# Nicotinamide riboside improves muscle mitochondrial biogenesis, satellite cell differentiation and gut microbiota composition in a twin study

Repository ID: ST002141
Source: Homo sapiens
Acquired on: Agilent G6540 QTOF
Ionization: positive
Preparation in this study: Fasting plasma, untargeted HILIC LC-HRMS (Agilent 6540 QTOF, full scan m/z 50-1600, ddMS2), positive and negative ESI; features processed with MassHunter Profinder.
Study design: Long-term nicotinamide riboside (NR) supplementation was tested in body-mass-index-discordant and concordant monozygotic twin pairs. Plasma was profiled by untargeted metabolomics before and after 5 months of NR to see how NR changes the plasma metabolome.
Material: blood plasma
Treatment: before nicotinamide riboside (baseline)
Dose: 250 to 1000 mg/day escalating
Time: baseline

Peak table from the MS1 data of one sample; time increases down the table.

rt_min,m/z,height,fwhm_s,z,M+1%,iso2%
9.04,124.039,4.3e2,21,-,-,-
9.04,199.128,4.2e2,2,-,-,-
9.05,358.369,5.5e2,12,-,-,-
9.06,211.003,5.7e2,6,-,-,-
9.08,111.056,5.6e2,4,-,-,-
9.08,170.129,4.8e2,6,-,-,-
9.09,225.131,6.5e2,18,-,-,-
9.09,125.071,4.3e2,12,-,-,-
9.10,239.150,5.1e2,5,-,-,-
9.11,199.132,6.7e2,4,-,-,-
9.11,112.039,5.2e2,24,-,-,-
9.12,235.000,1.1e3,16,-,-,-
9.12,428.336,4.6e2,24,-,-,-
9.13,103.050,5.4e2,14,-,-,-
9.14,346.009,4.7e2,13,-,-,-
9.15,208.134,7.4e2,17,-,-,-
9.15,123.085,6.7e2,9,-,-,-
9.15,325.200,4.9e2,9,-,-,-
9.16,212.142,6.7e2,6,-,-,-
9.16,584.472,4.2e2,3,-,-,-
9.17,157.170,4.4e2,10,-,-,-
9.19,223.217,4.8e2,6,-,-,-
9.20,199.129,5.6e2,7,-,-,-
9.20,408.362,4.7e2,4,-,-,-
9.21,239.084,4.6e2,4,-,-,-
9.22,203.065,5.8e2,5,-,-,-
9.22,177.960,5.2e2,4,-,-,-
9.22,123.054,3.9e2,10,-,-,-
9.23,84.959,6.1e2,10,-,-,-
9.23,336.319,5.8e2,7,-,-,-
9.25,226.182,5.3e2,19,-,-,-
9.26,225.132,4.9e2,12,-,-,-
9.26,340.352,4.6e2,20,-,-,-
9.27,165.112,5.0e2,16,-,-,-
9.28,570.456,6.6e2,31,-,-,-
9.28,235.093,5.3e2,6,-,-,-
9.29,358.368,4.9e2,10,-,-,-
9.30,143.118,6.4e2,7,-,-,-
9.30,496.420,5.7e2,18,-,-,-
9.30,223.217,4.4e2,10,-,-,-
9.30,419.315,4.2e2,11,-,-,-
9.32,483.408,4.1e2,31,-,-,-
9.33,111.055,3.9e2,13,-,-,-
9.35,468.393,6.9e2,10,-,-,-
9.36,199.133,6.1e2,11,-,-,-
9.36,145.076,5.2e2,30,-,-,-
9.36,255.943,3.9e2,6,-,-,-
9.37,600.472,4.2e2,9,-,-,-
9.38,218.982,4.8e2,16,-,-,-
9.38,393.290,4.7e2,19,-,-,-
9.39,288.289,1.3e3,6,-,-,-
9.39,225.131,6.3e2,24,-,-,-
9.39,322.286,5.5e2,9,-,-,-
9.39,780.634,4.8e2,16,-,-,-
9.39,272.234,4.3e2,7,-,-,-
9.40,123.085,7.5e2,9,-,-,-
9.41,226.179,5.1e2,20,-,-,-
9.41,235.095,4.5e2,6,-,-,-
9.42,614.484,8.5e2,12,-,-,-
9.42,340.349,4.8e2,6,-,-,-
9.42,152.946,4.8e2,14,-,-,-
9.42,123.054,4.7e2,5,-,-,-
9.42,540.443,4.6e2,7,-,-,-
9.45,212.144,5.4e2,17,-,-,-
9.46,158.154,1.1e3,13,-,-,-
9.46,90.935,4.6e2,18,-,-,-
9.46,364.340,4.5e2,4,-,-,-
9.47,325.203,5.1e2,8,-,-,-
9.48,165.111,6.4e2,26,-,-,-
9.48,429.403,4.3e2,4,-,-,-
9.48,398.372,4.1e2,18,-,-,-
9.48,496.422,4.0e2,6,-,-,-
9.49,325.199,4.4e2,7,-,-,-
9.50,394.352,1.3e3,4,-,-,-
9.50,243.287,4.8e2,27,-,-,-
9.51,419.316,4.3e2,9,-,-,-
9.52,384.402,6.6e2,23,-,-,-
9.52,137.071,6.4e2,9,-,-,-
9.52,251.186,6.1e2,18,-,-,-
9.54,111.055,4.8e2,5,-,-,-
9.55,226.160,4.8e2,9,-,-,-
9.59,84.959,4.5e2,20,-,-,-
9.60,675.673,5.6e2,12,-,-,-
9.61,380.336,7.0e2,12,-,-,-
9.61,424.364,6.8e2,27,-,-,-
9.61,295.210,4.2e2,6,-,-,-
9.61,209.945,4.1e2,4,-,-,-
9.62,199.130,8.0e2,18,-,-,-
9.62,227.158,4.4e2,6,-,-,-
9.63,143.117,6.6e2,15,-,-,-
9.64,195.148,4.2e2,6,-,-,-
9.64,271.918,3.9e2,13,-,-,-
9.66,142.097,7.7e2,7,-,-,-
9.66,350.329,7.6e2,3,-,-,-
9.66,208.133,7.5e2,23,-,-,-
9.66,123.085,7.3e2,14,-,-,-
9.67,229.200,4.7e2,4,-,-,-
9.67,364.335,4.5e2,10,-,-,-
9.69,141.959,1.2e3,12,-,-,-
9.70,496.421,5.5e2,13,-,-,-
